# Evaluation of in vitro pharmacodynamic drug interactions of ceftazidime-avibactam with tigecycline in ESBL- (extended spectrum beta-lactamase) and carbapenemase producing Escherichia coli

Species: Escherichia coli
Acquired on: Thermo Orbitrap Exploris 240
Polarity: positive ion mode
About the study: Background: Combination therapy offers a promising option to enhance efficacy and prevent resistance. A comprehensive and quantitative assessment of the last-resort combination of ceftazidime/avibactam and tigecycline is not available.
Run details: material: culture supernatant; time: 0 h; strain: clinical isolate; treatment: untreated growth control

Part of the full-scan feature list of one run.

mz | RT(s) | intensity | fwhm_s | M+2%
568.308 | 411 | 6.7e5 | 7 | -
439.164 | 411 | 6.0e5 | 5 | -
117.067 | 412 | 4.8e6 | 16 | -
398.168 | 412 | 4.3e6 | 7 | -
70.067 | 412 | 1.4e6 | 7 | -
555.312 | 412 | 1.2e6 | 8 | -
631.365 | 412 | 6.7e5 | 11 | -
417.234 | 412 | 5.8e5 | 8 | -
640.354 | 413 | 6.6e6 | 5 | -
182.081 | 413 | 1.4e6 | 8 | -
247.129 | 413 | 1.1e6 | 4 | -
72.079 | 413 | 9.9e5 | 9 | -
724.384 | 413 | 9.2e5 | 4 | -
623.338 | 413 | 7.2e5 | 6 | -
561.291 | 413 | 7.0e5 | 5 | -
634.412 | 413 | 6.8e5 | 4 | -
318.144 | 414 | 6.5e6 | 9 | -
741.399 | 414 | 5.8e6 | 5 | -
213.160 | 414 | 4.2e6 | 5 | -
572.328 | 414 | 3.4e6 | 7 | -
702.402 | 414 | 3.4e6 | 6 | -
475.276 | 414 | 2.2e6 | 7 | -
185.165 | 414 | 1.9e6 | 6 | -
746.428 | 414 | 1.2e6 | 5 | -
148.060 | 414 | 9.2e5 | 5 | -
361.209 | 414 | 8.4e5 | 8 | -
675.391 | 414 | 6.4e5 | 7 | -
717.402 | 415 | 7.0e6 | 5 | -
458.192 | 415 | 3.8e6 | 5 | -
143.118 | 415 | 2.8e6 | 9 | -
739.383 | 415 | 1.4e6 | 5 | -
592.354 | 415 | 1.3e6 | 6 | -
677.349 | 415 | 1.0e6 | 7 | -
142.086 | 415 | 1.0e6 | 11 | -
517.297 | 415 | 7.9e5 | 5 | -
638.340 | 415 | 6.4e5 | 8 | -
493.265 | 415 | 6.4e5 | 6 | -
74.078 | 415 | 1.3e6 | 14 | -
71.062 | 415 | 1.1e6 | 13 | -
68.049 | 415 | 1.1e6 | 6 | -
